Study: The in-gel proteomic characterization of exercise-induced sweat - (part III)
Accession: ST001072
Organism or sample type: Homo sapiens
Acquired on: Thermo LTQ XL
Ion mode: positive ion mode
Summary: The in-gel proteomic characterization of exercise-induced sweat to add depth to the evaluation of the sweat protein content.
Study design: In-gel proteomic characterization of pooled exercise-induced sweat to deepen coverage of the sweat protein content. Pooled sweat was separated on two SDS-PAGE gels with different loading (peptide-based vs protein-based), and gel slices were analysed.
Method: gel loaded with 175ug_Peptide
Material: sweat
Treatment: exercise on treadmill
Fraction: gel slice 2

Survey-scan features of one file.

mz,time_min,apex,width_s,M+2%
478.283,18.64,4.9e3,56,-
471.201,18.64,3.9e3,88,-
474.244,18.72,1.3e4,87,-
539.289,18.72,1.2e4,169,-
517.204,18.72,8.9e3,91,-
690.257,18.72,6.7e3,197,-
511.187,18.72,6.0e3,55,-
493.245,18.72,5.4e3,73,-
478.264,18.87,1.1e4,166,-
680.360,18.87,5.9e3,115,-
1521.789,18.87,5.1e3,39,-
415.037,18.87,4.0e3,30,-
520.306,18.87,3.9e3,47,-
560.298,18.92,2.1e4,166,-
590.225,18.92,6.1e3,216,-
653.282,18.92,5.8e3,131,-
593.232,18.92,4.8e3,98,-
477.280,19.02,2.2e4,198,-
515.347,19.02,1.1e4,57,-
657.259,19.02,6.5e3,124,-
575.260,19.14,1.3e4,195,-
602.236,19.14,7.4e3,109,-
407.202,19.14,5.8e3,154,-
1108.536,19.14,4.4e3,93,-
360.029,19.14,3.8e3,75,-
627.209,19.22,2.1e4,183,-
631.317,19.22,1.3e4,128,-
515.315,19.22,1.1e4,142,-
537.301,19.22,1.1e4,200,-
575.341,19.22,8.2e3,134,-
757.167,19.22,7.4e3,130,-
469.325,19.22,6.7e3,68,-
640.196,19.22,6.1e3,154,-
495.291,19.22,4.4e3,44,-
682.892,19.22,3.4e3,69,-
495.222,19.29,1.7e4,116,-
381.212,19.29,1.4e4,173,-
516.315,19.29,1.0e4,167,-
695.270,19.29,7.5e3,181,-
1275.073,19.29,6.9e3,73,-
819.211,19.29,6.2e3,87,-
1078.566,19.29,5.3e3,37,-
611.236,19.29,5.3e3,62,-
403.231,19.29,5.0e3,39,-
518.339,19.29,4.9e3,126,-
835.184,19.39,1.1e4,139,-
571.250,19.39,7.9e3,154,-
592.236,19.39,6.7e3,233,-
825.228,19.39,3.9e3,41,-
689.253,19.49,2.2e4,196,-
368.194,19.49,7.5e3,92,-
515.349,19.57,1.1e4,76,-
525.260,19.57,6.0e3,93,-
796.334,19.57,5.2e3,112,-
568.244,19.57,5.0e3,130,-
421.224,19.57,4.8e3,154,-
515.358,19.57,4.4e3,38,-
816.396,19.57,4.2e3,54,-
623.169,19.57,4.1e3,73,-
402.247,19.65,1.2e4,137,-
607.197,19.65,9.2e3,178,-
667.271,19.65,8.5e3,159,-
400.985,19.65,5.3e3,368,-
498.304,19.65,5.2e3,163,-
370.137,19.65,4.7e3,128,-
458.200,19.65,4.1e3,101,-
613.214,19.65,2.8e3,38,-
570.254,19.72,1.6e4,135,-
520.286,19.72,1.0e4,133,-
367.210,19.72,7.5e3,145,-
705.228,19.72,6.0e3,96,-
694.390,19.72,5.4e3,45,-
635.277,19.72,5.1e3,102,-
757.360,19.72,4.9e3,24,-
573.246,19.72,3.8e3,20,-
521.277,19.72,3.4e3,21,-
546.235,19.72,3.1e3,39,-
677.265,19.80,7.5e3,209,-
524.252,19.80,6.4e3,172,-
842.413,19.80,4.8e3,102,-
657.237,19.80,2.9e3,51,-
554.281,19.83,1.2e4,192,-
595.284,19.83,1.0e4,204,-
499.263,19.83,7.7e3,125,-
750.390,19.83,4.4e3,45,-
642.193,19.83,4.2e3,56,-
579.302,19.83,3.9e3,35,-
711.235,19.83,3.6e3,73,-
567.255,19.83,3.5e3,60,-
540.292,19.83,3.2e3,51,-
638.255,19.83,2.5e3,20,-
1107.532,19.86,1.3e4,141,-
580.254,19.86,1.2e4,175,-
385.220,19.86,1.0e4,166,-
673.288,19.86,8.5e3,104,-
401.288,19.86,8.3e3,157,-
651.245,19.86,4.8e3,30,-
742.349,19.90,8.5e3,154,-
387.163,19.90,6.4e3,134,-
606.217,19.90,4.6e3,185,-
613.252,19.90,4.5e3,29,-
643.174,19.90,4.1e3,72,-
673.389,19.93,1.5e4,168,-
519.302,19.93,1.3e4,159,-
517.273,19.93,8.8e3,84,-
531.199,19.93,8.6e3,136,-
748.349,19.93,8.2e3,109,-
561.271,19.93,6.6e3,79,-
685.168,19.93,4.4e3,50,-
721.191,19.93,4.4e3,25,-
605.227,19.98,1.9e4,167,35
779.381,19.98,4.2e3,118,-
382.118,19.98,4.2e3,111,-
616.272,19.98,4.0e3,40,-
478.278,20.06,1.1e4,197,-
515.311,20.06,9.9e3,93,-
603.311,20.06,7.0e3,92,-
404.190,20.06,6.5e3,135,-
1066.519,20.06,5.0e3,35,-
705.216,20.06,4.5e3,25,-
515.348,20.14,1.1e4,42,-
400.231,20.14,4.9e3,47,-
628.213,20.14,3.4e3,38,-
604.219,20.22,1.3e4,192,-
759.376,20.22,1.1e4,105,-
727.308,20.22,3.7e3,81,-
695.371,20.24,8.8e3,89,-
703.400,20.24,8.0e3,166,-
529.346,20.24,7.9e3,82,-
655.284,20.24,6.6e3,46,-
1521.794,20.31,4.4e3,20,-
360.915,20.31,3.9e3,21,-
567.255,20.31,3.9e3,71,-
944.447,20.41,7.3e3,85,-
479.256,20.41,5.9e3,176,-
508.252,20.41,5.2e3,145,-
1392.594,20.41,4.6e3,45,-
670.839,20.56,9.3e3,44,-
725.382,20.56,4.9e3,65,-
1340.672,20.69,1.5e4,78,-
1362.654,20.69,6.6e3,44,-
362.204,20.69,5.1e3,133,-
388.220,20.69,4.2e3,59,-
1125.545,20.89,7.3e3,59,-
692.821,20.89,6.0e3,35,-
727.369,20.89,4.0e3,107,-
775.846,21.00,6.7e3,56,-
393.298,21.00,4.4e3,140,-
514.318,21.00,3.4e3,30,-
1006.476,21.15,1.1e4,49,-
789.423,21.15,9.1e3,84,-
802.372,21.15,7.9e3,102,-
873.409,21.15,7.3e3,150,-
1120.519,21.15,6.7e3,47,-
618.358,21.15,6.5e3,66,-
1063.498,21.15,5.9e3,49,-
675.379,21.15,4.4e3,103,-
708.405,21.25,1.8e4,135,-
462.267,21.25,5.8e3,56,-
375.236,21.25,3.0e3,58,-
704.384,21.40,2.3e4,191,-
726.366,21.40,8.5e3,151,-
1339.601,21.40,7.1e3,77,-
657.369,21.40,6.9e3,46,-
664.317,21.40,4.7e3,107,-
1004.559,21.55,1.3e4,37,-
1259.078,21.55,1.1e4,28,-
422.212,21.55,1.0e4,61,-
367.144,21.55,5.2e3,98,-
731.335,21.71,9.6e3,121,-
786.813,21.71,8.9e3,47,-
773.827,21.71,7.3e3,37,-
709.409,21.71,7.3e3,126,-
730.386,21.71,7.0e3,74,-
797.302,21.71,6.3e3,47,-
1005.470,21.71,5.8e3,117,-
366.178,21.71,5.7e3,37,-
360.029,21.71,3.8e3,112,-
660.297,21.86,1.1e4,134,-
388.122,21.86,3.1e3,80,-
881.446,22.02,8.3e3,46,-
590.263,22.02,5.0e3,113,-
376.900,22.02,4.2e3,171,-
350.877,22.02,2.6e3,61,-
1087.506,22.17,2.2e4,92,-
518.223,22.17,1.0e4,147,-
1157.389,22.17,7.0e3,37,-
1111.464,22.17,6.6e3,73,-
404.146,22.17,5.7e3,83,-
682.897,22.17,2.8e3,106,-
429.090,22.32,3.1e3,179,-
623.352,22.48,1.2e4,82,-
589.260,22.48,9.7e3,144,-
687.379,22.78,1.6e4,64,-
642.794,22.78,1.4e4,64,-
402.247,22.78,1.1e4,73,-
403.205,22.78,1.0e4,55,-
531.094,22.78,9.2e3,165,-
763.334,22.78,8.7e3,46,-
1015.442,22.78,8.3e3,110,-
